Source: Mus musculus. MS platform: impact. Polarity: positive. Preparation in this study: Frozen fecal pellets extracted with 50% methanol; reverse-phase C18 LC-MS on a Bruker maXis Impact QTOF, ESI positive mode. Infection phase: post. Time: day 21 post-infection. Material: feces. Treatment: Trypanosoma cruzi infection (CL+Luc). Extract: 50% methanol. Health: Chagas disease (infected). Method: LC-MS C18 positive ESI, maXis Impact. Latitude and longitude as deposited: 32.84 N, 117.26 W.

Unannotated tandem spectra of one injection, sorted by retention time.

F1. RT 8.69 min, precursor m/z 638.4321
++++ [over 50%]: m/z 117.0951 133.0901 389.2553 447.2931 505.3360 635.4106
+++ [20 to 50%]: m/z 99.0840 115.0802 175.1375 233.1739 313.1997 371.2422 597.3458 636.0816

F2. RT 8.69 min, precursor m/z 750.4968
++++ [over 50%]: m/z 750.4949
+++ [20 to 50%]: m/z 747.4885 747.8228 748.1556
++ [5 to 20%]: m/z 117.0949 175.1361 723.4570 748.4872
+ [up to 5%]: m/z 233.1777 389.2580 549.3245 665.4136 688.4500 748.8312

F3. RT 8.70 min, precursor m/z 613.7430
++++ [over 50%]: m/z 610.7322 611.0684 611.4024
+++ [20 to 50%]: m/z 117.0957 611.7382
++ [5 to 20%]: m/z 103.0439 313.2015 389.2520 407.1926 447.2609 447.2968 505.3428 563.3768 612.0742

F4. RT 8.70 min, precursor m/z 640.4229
++++ [over 50%]: m/z 640.4210
++ [5 to 20%]: m/z 117.0948 157.1272 175.1364 313.2028 389.2525 447.2963 505.3385 563.3770 637.3975 637.6796 637.7260 638.3854 638.7216

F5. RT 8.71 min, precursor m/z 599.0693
++++ [over 50%]: m/z 596.0610 596.3912
+++ [20 to 50%]: m/z 117.0962 363.1665 389.2509 447.2963 596.7270 597.0607
++ [5 to 20%]: m/z 99.0857 115.0795 175.1349 505.3401 563.3841 595.3270

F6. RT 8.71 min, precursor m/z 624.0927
++++ [over 50%]: m/z 117.0953 133.0902 389.2503 447.2955 621.4113 622.0295
+++ [20 to 50%]: m/z 89.0650 99.0838 115.0794 175.1380 505.3291 553.3218 563.3839 620.7345

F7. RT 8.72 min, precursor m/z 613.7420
++++ [over 50%]: m/z 610.7336 611.0698
+++ [20 to 50%]: m/z 611.4037 611.7414
++ [5 to 20%]: m/z 87.0504 117.0954 133.0904 175.1348 313.2031 389.2533 447.2917 505.3065 610.3835 612.0662

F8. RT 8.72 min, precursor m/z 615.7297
++++ [over 50%]: m/z 615.7275
++ [5 to 20%]: m/z 87.0478 103.0435 117.0951 133.0912 175.1371 233.1793 313.2007 331.2141 389.2524 447.2917 505.3356 534.8254
+ [up to 5%]: m/z 418.2358

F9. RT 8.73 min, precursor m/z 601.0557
++++ [over 50%]: m/z 601.0539
++ [5 to 20%]: m/z 115.0788 117.0952 175.1379 313.1989 331.2061 363.1654 371.2377 389.2537 421.2066 447.2946 505.3370 563.3823 595.3316

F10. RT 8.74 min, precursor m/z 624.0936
++++ [over 50%]: m/z 117.0943 175.1349 389.2525 447.2939 505.3363 563.3829 622.0286
+++ [20 to 50%]: m/z 115.0782 133.0903 331.2097 506.3331 611.3629 620.7316 621.4185

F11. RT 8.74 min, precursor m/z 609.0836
++++ [over 50%]: m/z 117.0933 313.2011 389.2504 447.2942 563.3786 606.0581
+++ [20 to 50%]: m/z 99.0855 103.0425 175.1367 233.1788 331.2124 393.2087 505.3398 606.3774

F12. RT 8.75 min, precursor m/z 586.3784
++++ [over 50%]: m/z 299.1425
+++ [20 to 50%]: m/z 586.3786
++ [5 to 20%]: m/z 300.1450
+ [up to 5%]: m/z 81.0352 117.0966 175.1382 371.2420 389.2485 432.2527 447.2942 505.3384 563.3724 582.8685 583.3752

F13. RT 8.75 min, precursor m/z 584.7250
++++ [over 50%]: m/z 299.1418
+++ [20 to 50%]: m/z 582.3724
++ [5 to 20%]: m/z 300.1459 389.2517 581.3809 581.7183 582.0538 582.8710
+ [up to 5%]: m/z 87.0493 117.0951 175.1372 271.1468 377.1789 447.2972

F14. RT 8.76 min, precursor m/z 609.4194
++++ [over 50%]: m/z 117.0951 175.1366 389.2487 447.2942 505.3347
+++ [20 to 50%]: m/z 89.0632 115.0788 313.2012 331.2089 451.2518 509.2918 563.3763 606.0609 606.3981

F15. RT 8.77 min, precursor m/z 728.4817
++++ [over 50%]: m/z 728.4810
++ [5 to 20%]: m/z 117.0946 175.1368 233.1766 703.7899
+ [up to 5%]: m/z 99.0842 133.0914 157.1082 313.2046 389.2452 447.2912 505.3355 563.3776 673.7866

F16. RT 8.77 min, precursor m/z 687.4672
++++ [over 50%]: m/z 117.0940 133.0914 175.1370 629.4225 629.7585 684.4377
+++ [20 to 50%]: m/z 99.0854 177.1160 405.2450 493.2998 505.3357 684.1094 685.2051 685.4142

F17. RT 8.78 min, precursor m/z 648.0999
++++ [over 50%]: m/z 117.0940 133.0882 644.7471 645.0845 645.4161
+++ [20 to 50%]: m/z 87.0487 89.0643 175.1367 313.1967 447.2891 563.3882 625.4061 625.7402 645.7526

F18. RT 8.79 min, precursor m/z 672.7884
++++ [over 50%]: m/z 670.4571 670.9588
+++ [20 to 50%]: m/z 669.4476
++ [5 to 20%]: m/z 117.0952 175.1360 669.9478
+ [up to 5%]: m/z 87.0477 89.0649 99.0833 133.0889 505.3329 615.0819 669.7717 670.1067

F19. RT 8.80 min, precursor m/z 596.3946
++++ [over 50%]: m/z 596.3930
++ [5 to 20%]: m/z 117.0932 133.0889 175.1353 331.2117 349.1866 371.2385 389.2538 407.2296 447.2928 505.3292 563.3682 581.3583 593.3788

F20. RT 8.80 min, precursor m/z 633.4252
++++ [over 50%]: m/z 630.0734 630.4052
+++ [20 to 50%]: m/z 87.0479 103.0432 115.0806 117.0949 157.1261 175.1365 389.2522 447.2951 505.3331 611.0696 630.7491 631.3901

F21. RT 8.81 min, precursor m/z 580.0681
++++ [over 50%]: m/z 299.1427
+++ [20 to 50%]: m/z 117.0966 175.1376 389.2480 447.2914 505.3353
++ [5 to 20%]: m/z 115.0795 157.1079 233.1783 429.2820 448.3015 563.3803 577.0497 577.3543

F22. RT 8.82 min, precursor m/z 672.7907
++++ [over 50%]: m/z 670.4574 670.9601
++ [5 to 20%]: m/z 89.0638 99.0843 117.0945 133.0904 175.1370 177.1164 389.2497 447.2913 615.0834 669.4443 669.7602 669.9567

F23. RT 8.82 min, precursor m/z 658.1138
++++ [over 50%]: m/z 117.0946 133.0892 157.1260 175.1373 389.2548 447.2897 654.7604 655.0943
+++ [20 to 50%]: m/z 89.0644 99.0839 177.1165 233.1782 600.0736 655.4286

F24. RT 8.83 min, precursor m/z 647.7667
++++ [over 50%]: m/z 644.7582 645.0929 645.4263
++ [5 to 20%]: m/z 89.0646 117.0947 133.0901 175.1359 389.2531 447.2954 563.3779 590.4016 644.4126 645.7629 646.0880

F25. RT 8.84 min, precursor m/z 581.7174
++++ [over 50%]: m/z 299.1418
+++ [20 to 50%]: m/z 581.7188
++ [5 to 20%]: m/z 300.1433 313.2068
+ [up to 5%]: m/z 117.0948 175.1372 186.1287 363.2011 389.2580 447.2962 505.3414 563.3796 579.3705

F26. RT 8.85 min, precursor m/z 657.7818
++++ [over 50%]: m/z 117.0940 133.0900 157.1270 175.1369 389.2524 447.2935 654.7643 655.0854
+++ [20 to 50%]: m/z 115.0810 177.1146 233.1790 505.3355 563.3795 655.4229

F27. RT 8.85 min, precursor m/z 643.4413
++++ [over 50%]: m/z 117.0963 175.1360 389.2548 447.2949 640.4219 640.7534 641.4318
+++ [20 to 50%]: m/z 133.0907 157.1260 177.1167 233.1775 331.2104 505.3358 640.0839

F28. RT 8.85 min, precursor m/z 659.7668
++++ [over 50%]: m/z 659.7673
++ [5 to 20%]: m/z 115.0799 117.0954 133.0898 175.1375 331.2100 389.2555 447.2956 505.3351 621.4175 656.7454 657.0764 657.7314 658.0688

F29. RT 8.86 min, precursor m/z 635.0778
++++ [over 50%]: m/z 635.0757
++ [5 to 20%]: m/z 99.0847 115.0792 117.0955 133.0908 175.1350 313.2028 331.2133 389.2514 407.1913 447.2960 505.3308 505.8003 563.3732

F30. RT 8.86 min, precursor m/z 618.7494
++++ [over 50%]: m/z 615.4039 615.7386 616.0714
+++ [20 to 50%]: m/z 117.0957 175.1366 389.2516 447.2971 479.2516 505.3377 616.4170
++ [5 to 20%]: m/z 233.1773 371.2478 483.2797 563.3788

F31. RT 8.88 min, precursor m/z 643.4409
++++ [over 50%]: m/z 117.0957 175.1369 389.2554 447.2943 505.3305
+++ [20 to 50%]: m/z 89.0643 133.0896 157.1258 491.3098 563.3749 621.4186 640.0945 640.4202 641.4359

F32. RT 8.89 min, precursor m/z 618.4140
++++ [over 50%]: m/z 615.4070 615.7392 616.0757
+++ [20 to 50%]: m/z 117.0951 616.4100
++ [5 to 20%]: m/z 157.1251 175.1374 313.2039 389.2505 447.2914 505.3369 563.3760 615.5790 616.7339

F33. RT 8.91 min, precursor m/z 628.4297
++++ [over 50%]: m/z 355.0728
+++ [20 to 50%]: m/z 117.0953 175.1369 223.0667 225.0452 285.0133 299.0641 331.1039 356.0755 359.0326 371.1046 389.2528 447.2947 625.4012

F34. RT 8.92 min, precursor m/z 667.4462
++++ [over 50%]: m/z 117.0954 133.0887 157.1272 175.1366 645.0907 664.0962 664.4252 664.7586 665.4261
+++ [20 to 50%]: m/z 87.0477 99.0851 177.1180 447.2869 644.7492

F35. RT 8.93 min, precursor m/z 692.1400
++++ [over 50%]: m/z 115.0796 117.0953 133.0897 157.1274 175.1375 389.2525 447.2962 505.3345 689.1153
+++ [20 to 50%]: m/z 99.0857 177.1151 681.4398 688.7798 689.4528

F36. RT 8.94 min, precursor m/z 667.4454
++++ [over 50%]: m/z 117.0946 175.1368 664.4368
+++ [20 to 50%]: m/z 103.0445 115.0805 133.0913 157.1258 233.1784 389.2529 644.7565 645.0922 664.0971 664.7662 665.4117

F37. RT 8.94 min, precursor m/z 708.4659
++++ [over 50%]: m/z 708.4642
++ [5 to 20%]: m/z 89.0641 115.0802 117.0946 133.0912 144.0815 175.1365 177.1162 648.7638 649.1025 667.4279 705.4466 706.4694 706.7649

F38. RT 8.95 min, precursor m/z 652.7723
++++ [over 50%]: m/z 157.1253 175.1367 649.4155 649.7522 650.0868
+++ [20 to 50%]: m/z 87.0485 103.0426 115.0796 117.0949 447.2888 505.3351 630.0876 630.4171 650.4160

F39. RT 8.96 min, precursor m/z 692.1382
++++ [over 50%]: m/z 117.0949 175.1363
+++ [20 to 50%]: m/z 87.0487 89.0640 99.0840 115.0790 133.0907 157.1263 177.1162 233.1783 389.2556 447.2966 563.3747 689.1239

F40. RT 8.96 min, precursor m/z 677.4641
++++ [over 50%]: m/z 117.0953 133.0903 175.1371 674.1055 674.4412
+++ [20 to 50%]: m/z 89.0647 99.0845 157.1259 389.2485 619.4202 619.7543 674.7781 675.1064 675.4461

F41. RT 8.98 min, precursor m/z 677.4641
++++ [over 50%]: m/z 99.0847 117.0940 133.0899 157.1267 175.1355 674.1116 674.4429
+++ [20 to 50%]: m/z 87.0478 89.0636 115.0788 177.1174 233.1767 447.2957 563.3796

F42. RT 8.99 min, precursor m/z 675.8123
++++ [over 50%]: m/z 117.0957 133.0896 175.1380 673.4341 674.1062
+++ [20 to 50%]: m/z 87.0496 89.0644 157.1248 177.1184 233.1812 405.2495 447.2896 623.3942 673.7736

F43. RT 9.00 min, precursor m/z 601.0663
++++ [over 50%]: m/z 601.0667
++ [5 to 20%]: m/z 117.0944 175.1365 331.2101 363.1985 389.2532 396.2470 447.2969 505.3343 563.3740 595.3738 598.3829
+ [up to 5%]: m/z 371.2419 483.3108

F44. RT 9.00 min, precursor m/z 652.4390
++++ [over 50%]: m/z 649.4280 649.7635 650.0960
+++ [20 to 50%]: m/z 117.0959 175.1354 650.4333
++ [5 to 20%]: m/z 87.0491 157.1270 233.1767 389.2527 447.2955 505.3347 563.3799 649.0800

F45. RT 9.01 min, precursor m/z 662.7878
++++ [over 50%]: m/z 117.0959 133.0906 157.1270 175.1373 659.4377 659.7674 660.0975
+++ [20 to 50%]: m/z 89.0644 99.0841 115.0798 233.1781 389.2557 447.2936 535.3450

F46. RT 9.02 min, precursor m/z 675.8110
++++ [over 50%]: m/z 117.0958 133.0900 175.1375 447.2975 673.4362 673.7618 674.1039
+++ [20 to 50%]: m/z 89.0649 389.2531 505.3279 607.4037 672.4034 672.7462 673.0741

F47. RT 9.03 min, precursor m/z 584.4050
++++ [over 50%]: m/z 299.1412
++ [5 to 20%]: m/z 117.0959 175.1358 233.1805 300.1460 313.1989 331.2095 389.2509 403.2523 432.2713 447.2992 505.3377 581.3760 582.3708

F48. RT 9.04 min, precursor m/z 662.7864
++++ [over 50%]: m/z 87.0487 99.0844 117.0951 133.0894 175.1359 177.1155 447.2903 659.4295
+++ [20 to 50%]: m/z 115.0802 389.2533 505.3387 621.4183 659.7599 660.1025

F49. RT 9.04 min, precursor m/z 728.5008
++++ [over 50%]: m/z 728.4993
++ [5 to 20%]: m/z 117.0951 175.1366 389.2531 447.2951 505.3360 563.3761
+ [up to 5%]: m/z 99.0854 157.1087 157.1251 233.1777 313.2028 621.4182 679.4572

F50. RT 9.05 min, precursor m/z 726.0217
++++ [over 50%]: m/z 117.0952 175.1361 389.2514 447.2956 505.3362 722.8059 723.1419 723.4797
+++ [20 to 50%]: m/z 157.1274 186.1276 233.1774 563.3768 621.4172 679.4631

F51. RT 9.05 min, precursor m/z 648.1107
++++ [over 50%]: m/z 117.0952 133.0902 157.1272 175.1355 389.2488 563.3760 644.7510 645.0895
+++ [20 to 50%]: m/z 87.0499 177.1163 233.1746 405.2490 447.2953 645.4255

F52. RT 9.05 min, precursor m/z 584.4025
++++ [over 50%]: m/z 299.1422
+++ [20 to 50%]: m/z 300.1441 389.2529 447.2939 582.3643
++ [5 to 20%]: m/z 99.0835 117.0947 133.0925 157.1239 175.1365 493.2982 503.3135 505.3379 563.3857

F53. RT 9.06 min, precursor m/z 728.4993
++++ [over 50%]: m/z 728.5005
++ [5 to 20%]: m/z 117.0954 175.1372 389.2522 447.2936 505.3374 563.3776 621.4188
+ [up to 5%]: m/z 99.0841 157.1075 233.1775 331.2111 622.4186 679.4611

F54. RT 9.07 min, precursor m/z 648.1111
++++ [over 50%]: m/z 117.0950 175.1377 563.3738
+++ [20 to 50%]: m/z 99.0848 115.0807 133.0901 157.1253 233.1794 389.2481 447.2911 505.3293 621.4218 645.0927 645.4135

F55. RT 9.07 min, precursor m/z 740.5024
++++ [over 50%]: m/z 117.0954 175.1366
+++ [20 to 50%]: m/z 87.0479 99.0850 115.0798 133.0893 157.1257 177.1159 233.1793 438.2915 447.2953 737.4943 737.8176 738.4985

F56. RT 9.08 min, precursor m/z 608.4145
++++ [over 50%]: m/z 117.0953 175.1366 331.2077 389.2503 447.2921 468.2864 505.3326 605.3870 606.3879
+++ [20 to 50%]: m/z 89.0641 115.0795 497.3069 563.3838 605.7350

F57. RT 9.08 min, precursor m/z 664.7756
++++ [over 50%]: m/z 664.7736
++ [5 to 20%]: m/z 99.0841 117.0946 175.1366 233.1770 313.2012 331.2116 389.2534 447.2938 505.3353 563.3793 621.4156 661.7546 662.7399

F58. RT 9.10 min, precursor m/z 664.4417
++++ [over 50%]: m/z 664.4409
++ [5 to 20%]: m/z 117.0957 133.0901 157.1275 175.1362 389.2544 433.2664 447.2919 505.3380 553.3255 563.3777 621.4177 662.4029 662.7367

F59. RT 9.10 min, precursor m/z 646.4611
++++ [over 50%]: m/z 117.0950 175.1378 389.2534 447.2982 505.3346 621.4182 643.3950 644.0784 644.4202 644.7509
+++ [20 to 50%]: m/z 99.0851 144.0820 157.1260 563.3744

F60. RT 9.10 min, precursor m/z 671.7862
++++ [over 50%]: m/z 669.4326 669.9330
+++ [20 to 50%]: m/z 117.0955 649.4294 649.7652 668.7729 669.0959
++ [5 to 20%]: m/z 99.0837 115.0779 157.1264 175.1387 505.3406 610.0889 650.0981
